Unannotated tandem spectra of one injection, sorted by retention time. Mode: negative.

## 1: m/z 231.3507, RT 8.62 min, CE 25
m/z	Relative intensity
218.9229	109
187.9413	999
186.9333	245
175.9411	451
144.9228	319
143.9512	315
116.9274	262
115.9197	651
100.9324	118
99.9248	589

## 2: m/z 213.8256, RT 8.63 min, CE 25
m/z	Relative intensity
153.1276	999
134.9906	714

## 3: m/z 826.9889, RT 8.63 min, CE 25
m/z	Relative intensity
767.5430	240
766.5396	398
480.3099	100
304.2361	184
303.2328	999
259.2430	65
256.2360	60
255.2328	397
224.0692	24
168.0425	30

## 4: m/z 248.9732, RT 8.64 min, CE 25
m/z	Relative intensity
249.1505	7
249.0353	15
248.9729	999

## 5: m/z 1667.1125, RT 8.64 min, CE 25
m/z	Relative intensity
886.5532	999
885.5505	957
581.3105	93
419.2571	104
304.2361	51
303.2328	190
283.2642	181
241.0117	207
152.9950	57
78.9579	49

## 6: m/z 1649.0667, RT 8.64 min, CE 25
m/z	Relative intensity
886.5533	27
885.5502	999
581.3103	71
419.2570	63
303.2328	127
283.2642	113
241.0117	111
223.0010	26
152.9951	32
98.3934	35

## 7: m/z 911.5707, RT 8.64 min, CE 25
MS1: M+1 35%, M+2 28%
m/z	Relative intensity
911.5665	999
581.3114	87
419.2573	92
329.2487	144
309.2802	33
297.0391	30
283.2642	170
241.0117	188
223.0011	40
152.9952	57

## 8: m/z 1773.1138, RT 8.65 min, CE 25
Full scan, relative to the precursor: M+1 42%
m/z	Relative intensity
886.5535	999
885.5510	898
581.3109	89
419.2561	120
304.2366	53
303.2326	188
283.2643	178
241.0118	195
152.9952	59
78.9580	49

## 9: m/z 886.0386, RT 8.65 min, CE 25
m/z	Relative intensity
581.3108	410
419.2573	484
304.2362	207
303.2328	999
297.0378	165
284.2670	168
283.2641	949
241.0117	960
223.0012	240
152.9951	303

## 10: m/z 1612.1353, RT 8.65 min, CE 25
m/z	Relative intensity
769.5477	606
768.5468	992
767.5441	751
766.5440	337
762.5081	607
327.2329	355
305.2396	365
304.2362	855
303.2324	999
255.2329	700

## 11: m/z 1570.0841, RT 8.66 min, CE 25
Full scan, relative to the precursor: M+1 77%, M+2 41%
m/z	Relative intensity
763.5045	47
762.5079	999
452.2781	152
327.2328	830
283.2431	298
255.2328	609
229.1962	41
196.0379	42
140.0111	44
84.7223	34

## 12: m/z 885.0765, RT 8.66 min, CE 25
m/z	Relative intensity
601.2777	95
599.3228	126
581.3102	528
419.2568	584
303.2326	999
297.0385	149
283.2640	893
241.0116	809
223.0008	190
152.9950	247

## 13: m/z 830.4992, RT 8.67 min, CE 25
m/z	Relative intensity
770.5519	891
762.5076	986
327.2327	999
306.2423	236
305.2393	569
304.2362	630
303.2325	333
283.2429	343
256.2360	252
255.2327	824

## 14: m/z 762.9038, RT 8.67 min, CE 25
m/z	Relative intensity
452.2782	183
328.2361	110
327.2327	999
284.2462	44
283.2429	410
256.2361	62
255.2327	873
229.1956	67
196.0375	55
140.0109	85

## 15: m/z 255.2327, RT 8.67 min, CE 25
m/z	Relative intensity
255.2327	999
255.1972	55
255.1604	107
255.1276	23

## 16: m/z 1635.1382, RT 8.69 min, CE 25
m/z	Relative intensity
793.5598	475
792.5547	485
767.5432	473
766.5396	550
330.2521	90
329.2483	291
304.2367	292
303.2330	999
281.2495	133
255.2332	360

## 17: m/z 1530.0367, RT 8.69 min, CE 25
m/z	Relative intensity
765.5168	695
764.5148	907
763.5126	682
329.2389	440
328.2364	999
327.2328	891
284.2464	395
283.2431	360
256.2362	602
255.2326	794

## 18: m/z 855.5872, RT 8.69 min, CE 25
m/z	Relative intensity
795.5648	999
331.2556	186
330.2523	284
329.2480	191
305.2396	294
304.2362	486
303.2330	359
282.2525	198
281.2480	156
256.2361	125

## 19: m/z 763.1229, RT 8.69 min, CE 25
m/z	Relative intensity
453.2817	192
452.2774	185
328.2363	931
327.2329	999
284.2463	371
283.2429	425
256.2363	499
255.2328	982
196.0373	87
140.0109	131

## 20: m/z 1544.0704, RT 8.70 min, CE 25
m/z	Relative intensity
763.5118	809
762.5082	842
452.2784	191
328.2363	326
327.2328	999
284.2465	122
283.2430	377
256.2361	161
255.2328	742
140.0109	68

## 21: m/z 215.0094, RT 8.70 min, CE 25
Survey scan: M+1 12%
m/z	Relative intensity
215.1273	10
215.0586	7
215.0479	6
215.0093	999
214.9608	7

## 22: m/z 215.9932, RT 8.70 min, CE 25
m/z	Relative intensity
215.9933	999
144.0080	22

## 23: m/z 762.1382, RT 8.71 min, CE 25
m/z	Relative intensity
452.2784	200
434.2706	26
327.2328	999
283.2430	404
255.2327	780
229.1954	53
196.0381	52
140.0110	75

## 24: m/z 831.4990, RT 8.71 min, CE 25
m/z	Relative intensity
771.5565	112
763.5121	999
453.2803	98
452.2780	109
328.2361	525
327.2329	623
284.2455	166
283.2412	193
256.2361	294
255.2330	486

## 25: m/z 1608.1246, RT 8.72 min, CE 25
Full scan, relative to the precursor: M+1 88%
m/z	Relative intensity
827.5667	43
826.5614	40
767.5429	766
766.5397	812
480.3094	108
304.2360	307
303.2329	999
259.2425	51
256.2357	80
255.2329	409

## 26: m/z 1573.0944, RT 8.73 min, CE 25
m/z	Relative intensity
790.5302	326
789.5287	356
764.5151	583
763.5117	573
328.2363	841
327.2330	999
284.2466	315
283.2434	363
281.2490	343
255.2328	538

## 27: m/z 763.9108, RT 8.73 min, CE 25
m/z	Relative intensity
453.2823	189
452.2783	169
328.2364	983
327.2328	930
284.2463	390
283.2430	424
256.2362	596
255.2328	999
196.0379	95
140.0111	148

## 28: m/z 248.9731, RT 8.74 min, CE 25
m/z	Relative intensity
249.1506	5
249.0356	11
248.9730	999

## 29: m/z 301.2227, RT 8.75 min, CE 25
m/z	Relative intensity
126.4200	856
98.2754	819
78.6752	999

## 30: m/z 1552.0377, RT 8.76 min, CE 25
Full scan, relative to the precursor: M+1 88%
m/z	Relative intensity
788.5242	606
762.5083	529
478.2935	94
452.2784	86
327.2329	999
283.2431	376
281.2487	380
255.2328	314
229.1957	53
140.0110	60

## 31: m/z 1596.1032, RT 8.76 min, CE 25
m/z	Relative intensity
789.5276	833
788.5241	802
478.2938	180
328.2361	341
327.2329	999
284.2460	122
283.2429	367
282.2520	191
281.2485	787
140.0110	79

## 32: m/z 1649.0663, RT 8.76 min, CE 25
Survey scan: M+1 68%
m/z	Relative intensity
886.5490	35
885.5507	999
581.3158	65
419.2586	62
303.2337	82
301.2232	146
283.2637	112
241.0107	95
152.9949	44
98.3941	40

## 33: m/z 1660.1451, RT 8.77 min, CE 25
m/z	Relative intensity
1015.0259	68
870.5495	276
792.5552	941
766.5402	65
738.5115	112
561.0421	60
329.2466	94
303.2328	999
281.2491	248
255.2331	77

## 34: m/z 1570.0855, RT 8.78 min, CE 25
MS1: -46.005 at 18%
m/z	Relative intensity
789.5273	610
788.5245	651
763.5120	191
762.5090	192
328.2361	336
327.2329	999
283.2430	350
282.2521	149
281.2486	578
255.2330	200

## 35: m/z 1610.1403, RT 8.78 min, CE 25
m/z	Relative intensity
793.5583	702
792.5547	707
743.5426	654
742.5390	727
304.2360	264
303.2327	814
281.2484	343
280.2363	278
279.2327	999
255.2327	387

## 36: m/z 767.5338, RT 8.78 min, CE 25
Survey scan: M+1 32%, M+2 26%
m/z	Relative intensity
767.5367	999
481.3115	73
480.3110	51
304.2360	778
303.2326	998
301.2209	76
279.2329	100
259.2434	68
256.2360	273
255.2325	660

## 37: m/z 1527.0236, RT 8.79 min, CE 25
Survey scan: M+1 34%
m/z	Relative intensity
763.5116	829
762.5054	772
452.2793	177
328.2375	385
327.2328	999
301.2434	128
301.2039	148
283.2430	411
256.2358	167
255.2324	898

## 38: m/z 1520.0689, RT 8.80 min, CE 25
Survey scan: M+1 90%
m/z	Relative intensity
762.5080	999
452.2781	139
434.2660	23
327.2328	779
283.2430	275
255.2328	520
229.1962	36
196.0375	31
140.0109	38
84.7223	35

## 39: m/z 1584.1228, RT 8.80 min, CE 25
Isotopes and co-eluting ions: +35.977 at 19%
m/z	Relative intensity
826.5602	44
802.5636	50
766.5394	995
742.5399	999
480.3103	148
303.2328	870
279.2329	878
259.2441	37
255.2328	560
85.1702	36

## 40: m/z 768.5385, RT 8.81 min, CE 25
m/z	Relative intensity
768.5441	999
481.3106	84
305.2401	349
304.2367	756
303.2332	710
281.2500	234
279.2333	482
257.2389	132
256.2362	368
255.2325	384

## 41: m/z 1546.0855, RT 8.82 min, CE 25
m/z	Relative intensity
788.5241	999
478.2942	151
327.2328	834
301.2226	25
283.2430	312
281.2486	584
229.1955	44
196.0377	32
140.0111	51
87.6129	34

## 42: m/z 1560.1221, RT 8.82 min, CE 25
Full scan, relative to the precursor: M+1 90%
m/z	Relative intensity
802.5613	53
742.5397	999
480.3094	58
279.2328	914
255.2328	283
82.5036	36

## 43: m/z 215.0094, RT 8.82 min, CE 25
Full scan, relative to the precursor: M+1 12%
m/z	Relative intensity
215.1270	7
215.0583	9
215.0482	5
215.0094	999
214.9606	5

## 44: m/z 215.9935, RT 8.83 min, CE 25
m/z	Relative intensity
215.9935	999
144.0084	23

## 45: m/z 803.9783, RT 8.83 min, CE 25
m/z	Relative intensity
744.5479	98
743.5433	822
742.5413	44
481.3129	53
480.3097	43
280.2362	755
279.2330	999
256.2362	213
255.2329	365
168.0423	32

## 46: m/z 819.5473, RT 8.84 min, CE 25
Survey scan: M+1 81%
m/z	Relative intensity
819.5436	565
438.2073	306
304.2361	467
303.2317	475
301.2334	999
281.2487	386
279.2318	716
168.0460	289
125.1198	289
104.9369	305

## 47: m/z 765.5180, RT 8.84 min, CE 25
m/z	Relative intensity
765.5186	999
330.2422	253
329.2397	572
328.2366	717
327.2328	377
284.2461	330
283.2426	194
257.2391	347
256.2362	617
255.2330	528

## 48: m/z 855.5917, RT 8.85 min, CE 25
m/z	Relative intensity
795.5632	999
306.2436	163
305.2396	508
304.2367	702
303.2334	509
301.2140	210
283.2540	115
282.2517	256
281.2475	186
96.9591	175

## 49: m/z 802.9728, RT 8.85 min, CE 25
m/z	Relative intensity
743.5440	112
742.5402	473
480.3093	59
280.2362	91
279.2329	999
256.2365	24
255.2328	333
168.0426	25

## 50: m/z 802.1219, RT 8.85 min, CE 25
m/z	Relative intensity
742.5401	586
480.3098	61
279.2329	999
255.2329	314
168.0423	21

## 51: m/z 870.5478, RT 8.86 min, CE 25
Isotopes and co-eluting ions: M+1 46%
m/z	Relative intensity
870.5511	201
780.5173	25
742.5409	28
738.5076	161
391.2263	22
303.2327	327
279.2326	32
255.2328	117
152.9948	23
112.9846	999

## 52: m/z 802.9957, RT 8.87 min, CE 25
m/z	Relative intensity
743.5427	114
742.5396	415
480.3097	64
280.2361	86
279.2327	999
256.2358	22
255.2327	332
168.0426	28

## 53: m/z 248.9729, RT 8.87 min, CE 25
m/z	Relative intensity
249.0354	10
248.9732	999

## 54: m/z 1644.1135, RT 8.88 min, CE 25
m/z	Relative intensity
886.5540	999
885.5503	901
581.3116	67
419.2583	92
303.2347	135
301.2347	75
283.2648	162
241.0112	151
152.9947	69
78.9578	61

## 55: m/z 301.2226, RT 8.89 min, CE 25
m/z	Relative intensity
301.2215	999
286.7114	195
120.0384	181
110.9444	247
77.9881	211

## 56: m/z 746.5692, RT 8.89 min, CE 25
m/z	Relative intensity
700.5655	999
538.5096	482
537.5094	219
303.2332	681
301.2203	265
281.2428	290
280.2364	340
279.2318	291
255.2321	230
101.0233	256

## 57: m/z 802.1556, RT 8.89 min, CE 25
m/z	Relative intensity
742.5397	599
480.3105	65
279.2328	999
255.2328	318
168.0425	23

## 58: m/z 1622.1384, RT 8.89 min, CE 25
m/z	Relative intensity
864.5640	62
804.5546	999
742.5396	925
494.3243	92
327.2332	606
283.2421	186
279.2663	61
279.2329	835
269.2490	304
255.2332	236

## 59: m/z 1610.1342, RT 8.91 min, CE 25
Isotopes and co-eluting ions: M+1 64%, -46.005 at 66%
m/z	Relative intensity
792.5548	619
768.5551	395
766.5394	328
742.5403	600
480.3083	82
303.2325	791
301.2400	83
281.2480	281
279.2328	999
255.2332	291

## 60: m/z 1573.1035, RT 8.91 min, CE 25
m/z	Relative intensity
815.5472	150
789.5261	702
788.5244	691
478.2945	142
328.2357	326
327.2329	999
284.2472	144
283.2423	380
282.2516	143
281.2486	598

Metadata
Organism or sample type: Mus musculus
Mass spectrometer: Thermo Q Exactive Plus Orbitrap
Preparation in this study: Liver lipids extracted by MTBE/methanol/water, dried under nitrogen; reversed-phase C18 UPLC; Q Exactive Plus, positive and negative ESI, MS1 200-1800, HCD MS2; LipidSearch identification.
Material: liver
Treatment: 24 h fasting, no NAC
Method: negative mode, reversed phase C18
Genotype: wild type
This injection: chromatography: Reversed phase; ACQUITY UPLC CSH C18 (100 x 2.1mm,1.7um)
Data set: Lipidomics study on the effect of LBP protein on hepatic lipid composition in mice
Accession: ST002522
